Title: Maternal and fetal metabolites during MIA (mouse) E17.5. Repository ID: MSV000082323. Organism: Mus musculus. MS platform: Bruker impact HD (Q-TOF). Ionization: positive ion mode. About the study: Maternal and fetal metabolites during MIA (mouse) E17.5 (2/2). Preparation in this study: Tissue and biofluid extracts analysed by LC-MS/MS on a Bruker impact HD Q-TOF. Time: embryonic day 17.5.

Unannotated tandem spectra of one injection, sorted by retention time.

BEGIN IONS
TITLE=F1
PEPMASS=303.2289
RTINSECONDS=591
303.2271 100
252.1530 12
135.1147 11
91.0550 11
269.2207 10
288.6831 10
267.1985 9
301.2588 9
178.1232 9
271.2448 9
107.0870 8
135.0776 8
219.2005 8
95.0838 7
204.0893 7
292.8951 7
193.0325 7
238.0155 7
182.0166 5
END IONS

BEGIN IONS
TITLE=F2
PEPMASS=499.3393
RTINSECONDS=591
499.3371 100
497.2768 13
372.2155 9
484.3081 7
496.3712 5
497.2194 4
497.3654 4
140.0712 4
481.3340 4
373.2183 4
295.1145 3
252.0941 3
155.0077 3
229.0479 2
485.2926 2
121.0630 2
116.0754 2
173.1862 2
220.1365 2
119.0862 2
142.0705 2
425.3094 2
END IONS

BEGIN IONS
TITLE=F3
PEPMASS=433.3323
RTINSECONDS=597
177.0891 100
191.1085 46
374.3086 46
137.0588 39
416.3179 29
377.6884 28
389.3449 27
323.1721 24
330.1852 24
149.0929 24
369.2970 24
379.2198 22
395.2088 22
123.0777 21
317.2046 21
138.1011 21
415.3141 21
165.0863 19
173.0934 19
283.0733 19
303.2600 19
377.2256 19
END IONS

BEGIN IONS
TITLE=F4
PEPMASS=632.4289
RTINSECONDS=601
216.0636 100
217.0655 16
137.0554 16
632.4198 9
577.2643 8
303.0112 7
371.1120 7
514.3121 7
269.0135 6
201.1623 6
629.5076 6
149.1338 5
342.2600 5
280.2393 5
287.2422 5
378.2951 5
366.2675 5
589.6823 5
363.1154 5
417.3823 5
467.2936 5
540.4531 5
END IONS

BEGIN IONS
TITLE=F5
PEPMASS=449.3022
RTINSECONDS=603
183.0419 100
155.0106 39
201.0506 32
449.3006 28
95.0834 26
98.9843 21
156.0124 15
447.2801 14
239.1454 12
305.2837 12
323.2986 12
123.1191 10
125.1286 8
109.9324 8
447.3997 8
447.3580 7
181.1208 7
193.1938 7
116.9971 7
186.9511 7
408.7226 7
407.2304 7
END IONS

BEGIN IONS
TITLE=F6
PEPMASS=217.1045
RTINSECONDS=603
217.1027 100
102.0592 12
177.9571 12
175.1435 11
175.9814 10
121.0997 9
151.9388 9
182.1097 8
198.1522 8
135.9270 4
END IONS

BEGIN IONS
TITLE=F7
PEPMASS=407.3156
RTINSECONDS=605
123.0436 100
361.2699 63
407.3163 56
362.2723 19
124.0478 12
137.0596 9
333.2755 8
378.1177 7
363.2756 7
151.0734 6
221.1202 5
83.0866 5
334.2682 5
107.0837 4
225.1016 4
305.2596 4
105.0711 4
END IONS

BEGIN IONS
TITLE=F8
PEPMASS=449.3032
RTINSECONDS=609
183.0393 100
155.0105 76
449.2988 54
95.0848 30
98.9815 29
127.0150 17
179.0877 14
429.3332 12
447.2278 12
447.3417 11
163.0822 10
245.0905 10
98.1078 10
163.1514 10
273.2191 9
420.1782 9
407.1928 9
134.1043 9
149.0591 9
122.1535 8
268.0914 8
287.1825 8
END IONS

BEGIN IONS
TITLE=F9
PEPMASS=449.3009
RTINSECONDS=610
183.0426 100
155.0092 95
127.0171 23
449.2960 22
446.4023 22
98.9860 19
305.2913 17
429.3733 17
431.2772 17
240.7385 14
184.0445 13
432.2946 13
203.0545 12
348.1635 12
95.0876 11
447.2383 11
201.0132 10
193.0838 10
319.1039 10
403.3496 10
447.3886 10
107.0459 10
END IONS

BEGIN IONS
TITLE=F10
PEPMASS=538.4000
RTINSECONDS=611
142.0253 100
535.2729 62
536.2723 30
397.3828 22
398.3853 9
461.2341 8
143.0283 6
175.1476 6
448.2605 5
419.2252 4
END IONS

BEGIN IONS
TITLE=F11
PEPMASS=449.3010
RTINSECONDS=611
183.0400 100
155.0121 46
449.3047 42
429.3415 35
201.0457 24
446.3984 22
183.0126 20
83.0843 20
127.0144 19
149.1300 17
97.1070 14
447.2182 14
109.1004 14
98.9848 13
137.1326 12
411.3461 12
307.0867 12
120.0868 12
383.1927 12
256.1103 10
324.3073 10
117.9565 10
END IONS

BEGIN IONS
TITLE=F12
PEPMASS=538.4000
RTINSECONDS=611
142.0266 100
535.2690 76
536.2725 56
397.3858 16
147.1168 8
462.2393 6
507.2757 5
449.2690 5
476.2620 5
463.2699 5
447.2119 5
447.2537 5
448.2265 4
END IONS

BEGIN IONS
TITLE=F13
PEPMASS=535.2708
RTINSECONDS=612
535.2705 100
142.0264 12
476.2563 7
507.2777 5
461.2338 5
447.2198 5
397.3806 4
463.2875 4
447.2517 3
448.2589 3
433.2400 3
462.2365 2
520.2379 2
418.2184 2
492.2483 2
404.1986 2
477.2370 1
520.3884 1
294.2798 1
515.3536 1
389.1759 1
434.2389 1
END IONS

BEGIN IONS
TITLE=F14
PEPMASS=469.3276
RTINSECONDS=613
469.3285 100
187.0365 53
427.3571 25
203.1842 9
121.0995 8
428.3585 6
201.1646 5
189.1634 5
328.2818 5
188.0409 5
327.2751 4
205.0238 4
215.1650 4
192.2243 4
449.3226 4
205.0985 4
219.1717 4
363.0887 3
119.0879 3
351.3024 3
179.1413 3
219.2046 3
END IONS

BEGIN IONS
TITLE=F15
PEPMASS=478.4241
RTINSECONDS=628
417.3714 100
137.0592 79
418.3746 30
419.3763 7
478.4191 5
END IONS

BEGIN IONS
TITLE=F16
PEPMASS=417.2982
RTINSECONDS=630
137.0594 100
123.0427 97
417.3008 82
403.3613 54
119.0851 31
401.3441 22
137.1331 19
273.2140 18
415.2718 17
177.0905 17
375.2852 16
81.0733 16
339.2296 15
399.2832 14
149.1341 13
311.2484 13
326.0361 13
97.0659 13
185.0118 13
193.1195 13
415.3240 12
339.1502 11
END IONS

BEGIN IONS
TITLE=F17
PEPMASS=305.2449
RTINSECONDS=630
305.2450 100
87.0783 12
287.2343 11
97.0957 11
86.0970 8
259.2251 8
91.0574 7
111.0252 6
181.1245 6
247.2072 5
END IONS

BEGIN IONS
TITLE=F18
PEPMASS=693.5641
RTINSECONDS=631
693.5643 100
353.2682 3
363.2835 2
373.2759 2
184.0732 1
365.3024 1
366.3137 1
360.3304 1
690.5342 1
691.5593 1
691.4332 1
353.3092 1
629.4578 1
554.5163 1
679.5073 1
551.4999 1
673.4833 1
285.2994 1
301.0164 1
690.5721 1
292.8377 1
524.7806 1
END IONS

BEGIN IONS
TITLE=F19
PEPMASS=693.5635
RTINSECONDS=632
693.5664 100
363.2925 11
347.2582 10
353.2703 9
691.5060 8
690.4742 8
691.4763 7
355.2621 7
307.2615 6
554.5063 5
299.2307 5
377.3103 5
675.5948 5
133.1058 5
337.2307 4
691.3575 4
536.5284 4
552.5135 4
328.2695 4
354.3068 4
293.1708 4
300.2166 4
END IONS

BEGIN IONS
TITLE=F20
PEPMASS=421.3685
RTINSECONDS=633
123.0435 100
421.3706 85
403.3558 36
404.3665 9
165.0935 6
291.2289 6
155.0111 5
124.0480 4
377.7377 4
END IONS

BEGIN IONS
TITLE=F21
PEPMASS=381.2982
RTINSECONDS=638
381.2981 100
174.9941 38
189.0054 30
203.0199 28
339.1852 27
357.1905 25
359.1913 19
335.1484 14
116.9903 14
213.0426 14
177.0182 12
185.0105 12
199.0004 12
358.1991 12
214.0397 11
151.9640 10
341.1748 10
157.0121 10
325.8079 10
123.0410 10
83.0864 9
231.0411 9
END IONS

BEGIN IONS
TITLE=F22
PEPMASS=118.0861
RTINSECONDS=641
118.0869 100
104.9359 5
END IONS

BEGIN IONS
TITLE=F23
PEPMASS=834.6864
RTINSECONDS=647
431.3136 100
409.3323 66
410.3354 14
432.3159 8
END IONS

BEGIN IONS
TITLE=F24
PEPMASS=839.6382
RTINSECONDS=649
431.3129 100
432.3187 29
839.6397 16
409.3394 8
410.3387 4
END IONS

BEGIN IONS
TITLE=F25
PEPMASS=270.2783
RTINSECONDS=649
270.2771 100
227.2608 18
143.9827 8
85.0978 7
260.9128 5
END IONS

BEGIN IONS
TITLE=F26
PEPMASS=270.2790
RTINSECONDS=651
270.2811 100
83.0836 6
92.9610 5
END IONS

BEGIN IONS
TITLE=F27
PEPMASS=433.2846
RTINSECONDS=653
433.2821 100
123.0430 63
151.0742 63
389.3053 62
375.2039 44
231.1500 26
216.1400 21
417.2616 20
431.3070 16
152.0806 15
188.1054 15
377.2254 15
361.3075 13
418.2568 13
333.1620 10
431.3434 10
173.0871 10
217.1433 9
202.1275 9
415.3522 8
177.0914 8
242.1438 7
END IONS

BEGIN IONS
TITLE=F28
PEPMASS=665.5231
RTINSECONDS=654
524.5023 100
665.5213 36
525.5081 26
312.2907 7
506.4943 5
294.2758 4
END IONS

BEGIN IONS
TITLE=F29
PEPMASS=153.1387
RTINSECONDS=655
153.1395 100
END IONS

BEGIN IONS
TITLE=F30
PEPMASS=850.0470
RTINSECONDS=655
807.9990 100
850.0486 30
809.0090 24
675.9760 12
831.5125 10
386.2755 7
847.5359 7
655.9770 6
563.9642 6
617.3426 5
543.9616 5
532.2966 5
805.4881 5
281.0540 5
738.1492 5
493.3401 5
257.9691 5
369.9563 5
597.3519 4
685.6232 4
86.1006 4
87.0460 4
END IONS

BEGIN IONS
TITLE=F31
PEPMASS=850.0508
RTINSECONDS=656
807.9989 100
850.0413 24
809.0222 13
385.2750 12
684.6384 12
846.5842 10
809.9962 10
675.9786 8
245.9382 7
327.1652 7
526.1836 6
655.9766 6
683.6356 6
807.9310 6
835.7150 6
357.9535 6
215.9768 6
299.2358 6
636.9550 6
467.3882 5
81.0707 5
114.0643 5
END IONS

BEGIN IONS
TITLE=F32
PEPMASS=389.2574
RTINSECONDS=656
317.1617 100
387.1942 70
187.1214 65
188.1072 57
373.2242 53
342.1903 49
171.0984 41
335.2009 40
383.3697 40
334.1998 38
272.8152 37
217.1386 36
219.0914 36
333.2050 36
148.1792 33
172.1005 33
333.1418 33
359.2242 32
287.1698 30
343.1822 30
216.1360 28
278.1328 28
END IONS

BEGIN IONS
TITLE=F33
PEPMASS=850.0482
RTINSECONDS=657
807.9980 100
850.0370 36
385.2687 13
809.0250 12
339.9453 10
675.9607 10
148.0033 10
808.9822 9
695.9930 9
563.9521 8
676.0008 8
847.6000 8
263.2401 7
578.7131 7
173.1371 7
195.1215 7
766.0379 7
463.3852 7
227.1790 6
228.9237 6
427.3624 6
583.9855 6
END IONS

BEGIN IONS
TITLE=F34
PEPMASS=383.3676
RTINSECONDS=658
383.3693 100
161.1318 40
135.1148 23
123.1155 21
275.2731 17
155.1449 16
273.2561 14
147.1149 14
115.0517 13
236.9940 13
217.1918 12
338.3389 12
121.1068 12
151.1397 12
365.3296 12
199.1593 11
131.0845 11
193.1899 11
213.1648 11
259.2321 11
137.0604 10
235.2460 10
END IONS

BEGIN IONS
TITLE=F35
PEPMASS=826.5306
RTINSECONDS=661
480.2785 100
462.2621 61
126.0218 53
481.2803 37
498.2891 28
337.2507 25
355.2646 17
566.5527 17
463.2713 16
159.1210 13
161.1310 11
823.5966 10
184.0723 10
330.2562 9
568.5564 9
826.5262 9
461.2916 9
175.1473 9
356.2667 8
191.1415 8
462.2104 8
824.5844 8
END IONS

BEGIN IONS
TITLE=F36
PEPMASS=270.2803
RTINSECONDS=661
270.2780 100
85.1040 12
97.1017 12
155.1807 12
83.0836 11
181.1747 11
251.1967 9
142.0783 9
169.0771 6
255.1586 5
END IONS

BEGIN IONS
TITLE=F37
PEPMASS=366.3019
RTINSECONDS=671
307.1503 100
97.1004 64
85.1003 58
215.1838 58
153.1303 56
305.1445 54
208.1318 50
323.8976 50
123.1134 48
147.1186 48
87.0436 46
349.3603 46
279.1291 44
161.1313 42
191.1749 42
264.1244 42
308.1269 42
128.0709 40
163.1134 40
81.0718 38
185.1316 38
177.1306 36
END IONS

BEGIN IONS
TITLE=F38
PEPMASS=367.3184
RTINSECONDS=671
367.3174 100
365.2997 20
365.1383 11
109.1056 8
77.9194 7
145.9701 7
163.1460 7
193.0798 7
209.0811 7
214.1489 6
349.3458 6
261.1474 6
354.2162 6
171.1385 5
97.1001 5
111.0803 5
175.1485 5
311.1452 5
179.1436 5
339.7966 5
141.1603 4
211.1176 4
END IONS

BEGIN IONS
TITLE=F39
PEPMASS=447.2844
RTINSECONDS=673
447.2854 100
445.3329 8
187.0384 8
445.2315 7
427.3849 6
156.1669 6
347.1735 5
135.0817 5
165.0530 5
85.1021 4
95.0858 4
184.0703 4
204.0235 4
218.1334 4
413.1102 4
127.1176 4
429.3646 4
188.0366 4
220.1373 4
389.3381 4
121.1051 4
123.0463 4
END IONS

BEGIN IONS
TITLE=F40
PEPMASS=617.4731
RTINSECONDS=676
617.4760 100
615.4493 11
579.4945 2
151.0732 2
319.2174 2
615.5291 2
337.3157 2
246.1252 2
118.0848 2
87.0425 2
604.4715 2
455.1947 1
279.2417 1
289.9765 1
560.4691 1
614.5132 1
271.0998 1
605.4755 1
615.9616 1
121.0868 1
389.3441 1
81.0679 1
END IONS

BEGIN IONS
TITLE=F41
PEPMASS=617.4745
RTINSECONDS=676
617.4756 100
118.0854 9
604.4763 4
615.4449 3
614.4146 3
559.4663 3
184.0688 2
615.3416 2
335.2225 2
222.1612 2
136.0939 2
167.1111 2
191.1044 2
614.4590 2
122.1238 2
203.0901 2
481.4009 2
457.9868 2
455.3513 2
614.5776 2
87.0457 1
133.0859 1
END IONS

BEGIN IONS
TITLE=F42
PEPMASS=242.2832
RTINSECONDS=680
242.2821 100
85.1029 10
181.1547 8
228.8821 5
END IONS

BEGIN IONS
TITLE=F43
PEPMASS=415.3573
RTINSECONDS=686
415.3594 100
85.1000 23
397.3481 22
159.1191 19
143.0955 15
160.1198 15
413.3432 15
151.0740 14
369.3621 14
337.2952 13
145.1035 12
301.1787 12
156.0338 11
160.0850 11
232.9280 10
121.1020 10
135.1116 10
227.1404 10
253.1504 10
123.0780 10
135.0930 10
177.1272 10
END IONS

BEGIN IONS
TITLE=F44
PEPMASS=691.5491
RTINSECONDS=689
355.2622 100
356.2714 21
637.5136 17
373.2711 11
337.2495 9
261.1872 8
245.1507 8
200.1532 7
159.1166 7
135.1202 6
655.5378 6
213.1649 5
551.4988 5
638.5206 5
656.5337 5
374.2750 5
657.5457 5
133.1023 5
255.2092 5
391.2837 4
248.1701 4
147.1161 4
END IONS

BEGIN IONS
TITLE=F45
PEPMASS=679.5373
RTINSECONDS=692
538.5201 100
679.5428 52
663.4535 34
539.5228 29
551.3296 27
537.4814 18
607.3987 15
664.4603 15
496.2830 12
495.2625 11
326.3057 10
339.3470 10
520.5040 9
338.3374 8
536.5057 8
327.0766 8
439.2066 7
440.2139 7
321.3136 7
308.2980 6
676.4752 6
266.2805 6
END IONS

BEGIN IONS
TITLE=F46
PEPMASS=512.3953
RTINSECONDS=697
421.3630 100
449.3612 70
477.3564 67
379.3586 63
467.3683 56
422.3747 50
423.3841 41
137.1067 33
381.3438 32
164.1476 31
409.4267 31
125.1335 31
451.3151 31
171.1042 30
462.2539 29
495.3531 28
351.2291 27
155.0132 27
253.1944 26
317.3146 26
380.3547 26
167.0699 25
END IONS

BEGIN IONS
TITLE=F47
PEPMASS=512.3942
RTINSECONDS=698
379.3548 100
411.3654 100
467.3681 100
363.3234 82
449.3636 69
283.2658 68
246.2060 65
315.3013 62
403.3647 62
477.3480 62
221.1198 56
339.2757 54
494.3603 54
510.3970 54
478.3578 50
439.3084 49
183.0417 47
495.3610 47
105.0706 44
125.0597 44
386.3182 44
510.5054 44
END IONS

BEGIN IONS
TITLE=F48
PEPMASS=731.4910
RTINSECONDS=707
184.0730 100
687.4361 76
686.4398 49
572.5281 37
554.5143 32
731.4869 24
282.2777 21
688.4485 15
573.5331 14
300.2897 11
264.2737 7
664.4598 6
283.2835 5
689.4284 5
588.5415 5
536.5173 5
663.4731 5
163.0527 4
185.0764 4
254.2851 4
555.5183 4
479.3370 4
END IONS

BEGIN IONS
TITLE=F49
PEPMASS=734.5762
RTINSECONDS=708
572.5234 100
554.5148 92
184.0729 90
282.2792 39
555.5171 35
573.5280 31
300.2885 27
264.2681 24
734.5732 23
732.5452 16
536.5077 16
283.2817 15
265.2547 12
731.4934 10
574.5314 8
252.2692 8
318.2995 7
663.4564 6
185.0781 6
537.5117 5
253.2715 5
236.1463 5
END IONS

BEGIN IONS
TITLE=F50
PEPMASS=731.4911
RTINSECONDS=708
572.5259 100
687.4424 74
554.5142 69
184.0734 62
282.2809 55
686.4417 54
264.2674 32
573.5322 27
555.5141 22
300.2890 22
731.4920 19
536.5092 17
688.4426 15
283.2792 14
265.2542 11
185.0756 10
252.2683 9
272.2613 6
728.4591 6
495.2664 6
318.2970 6
729.5685 5
END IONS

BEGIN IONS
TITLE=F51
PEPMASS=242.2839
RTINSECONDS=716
242.2819 100
230.9036 6
END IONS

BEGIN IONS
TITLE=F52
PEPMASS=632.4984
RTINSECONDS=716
632.5024 100
495.4398 81
616.4747 29
366.2032 13
322.1415 8
349.1755 8
496.4470 8
202.1203 7
338.1733 7
276.1045 6
254.2498 6
294.1093 6
326.1707 6
617.4737 6
279.2272 5
495.2937 5
151.0760 5
177.0565 5
285.2415 5
211.2052 5
155.1782 5
267.2289 5
END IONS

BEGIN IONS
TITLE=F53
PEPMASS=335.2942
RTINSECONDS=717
335.2968 100
289.2480 29
290.2570 25
333.3032 18
149.1042 16
135.1145 16
320.2266 14
333.1084 14
187.0267 14
247.2316 13
97.0996 13
230.0491 13
271.2429 12
137.1319 12
242.2220 12
261.1367 12
123.1147 11
165.1670 11
295.1672 11
111.1175 10
223.8911 10
251.2021 10
END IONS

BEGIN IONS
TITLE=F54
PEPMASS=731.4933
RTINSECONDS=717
687.4413 100
686.4413 57
731.4901 50
184.0733 25
688.4488 12
236.1462 6
END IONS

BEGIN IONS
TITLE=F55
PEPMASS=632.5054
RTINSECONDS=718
632.5029 100
495.4375 33
616.4739 19
617.4788 11
202.1203 8
338.1738 7
306.1508 6
588.4333 5
324.1563 5
629.4511 5
235.0938 5
217.1496 5
325.1597 5
310.1447 5
350.1743 5
285.2369 4
349.1815 4
184.0705 4
235.0797 4
367.2063 4
509.7740 4
394.2038 4
END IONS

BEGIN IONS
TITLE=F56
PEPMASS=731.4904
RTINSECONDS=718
687.4438 100
686.4394 65
184.0727 47
731.4930 45
688.4490 17
664.4499 5
689.4481 5
663.4761 4
474.3823 4
685.4389 4
END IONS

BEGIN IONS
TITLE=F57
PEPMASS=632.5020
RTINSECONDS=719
632.5085 100
495.4457 21
617.4691 13
366.2067 11
616.4716 10
202.1206 8
353.1949 7
350.1772 7
338.1712 6
572.4479 5
149.0972 5
151.0742 5
321.1482 4
575.9186 4
325.1679 4
367.3509 4
496.4338 4
337.1620 4
299.0571 4
335.1548 4
354.2106 4
539.2339 4
END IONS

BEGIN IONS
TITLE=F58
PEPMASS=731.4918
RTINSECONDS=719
687.4443 100
686.4388 50
731.4879 46
184.0732 43
688.4436 15
236.1487 10
439.2099 6
568.5360 6
495.2645 5
663.4512 5
125.0013 5
689.4501 5
END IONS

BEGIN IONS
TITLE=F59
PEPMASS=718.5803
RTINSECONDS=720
663.4509 100
495.2654 84
607.3896 65
551.3292 51
439.2032 49
556.5309 35
184.0736 31
664.4601 31
327.0784 28
383.1413 28
577.5166 24
608.3953 21
538.5181 21
284.2971 13
578.5178 12
557.5341 12
440.2033 11
539.5187 10
496.2656 10
282.2778 9
715.5417 8
718.5768 8
END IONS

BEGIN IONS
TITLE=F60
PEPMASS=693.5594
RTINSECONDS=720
552.5336 100
693.5526 50
553.5388 42
184.0726 32
87.0424 18
691.4689 16
690.5665 15
534.5257 15
550.5198 14
690.4362 14
675.6067 14
551.5207 13
554.5370 13
326.3132 13
203.1249 12
308.2940 10
424.0286 8
679.4768 7
383.2516 7
691.5583 7
163.1475 6
369.2585 6
END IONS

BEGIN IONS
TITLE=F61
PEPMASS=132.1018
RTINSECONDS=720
86.0986 100
109.0224 29
110.0168 27
120.0233 25
111.0194 18
123.9622 14
121.9564 13
END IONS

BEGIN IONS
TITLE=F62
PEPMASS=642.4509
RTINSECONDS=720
642.4498 100
624.4431 90
472.2858 44
404.2213 37
625.4434 31
349.1688 24
347.2567 19
626.4366 19
609.4156 18
364.1914 16
473.2863 14
350.1725 13
325.2733 12
202.1214 12
405.2252 10
336.1620 10
335.1490 9
610.4214 9
608.4111 8
348.1551 8
376.1896 8
365.2001 8
END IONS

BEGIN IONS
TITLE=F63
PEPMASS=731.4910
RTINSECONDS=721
687.4432 100
686.4403 67
731.4896 34
184.0735 28
688.4453 15
663.4562 10
236.1467 8
607.3845 6
664.4509 5
474.3782 4
608.3904 4
728.5265 4
439.2080 4
496.2633 4
END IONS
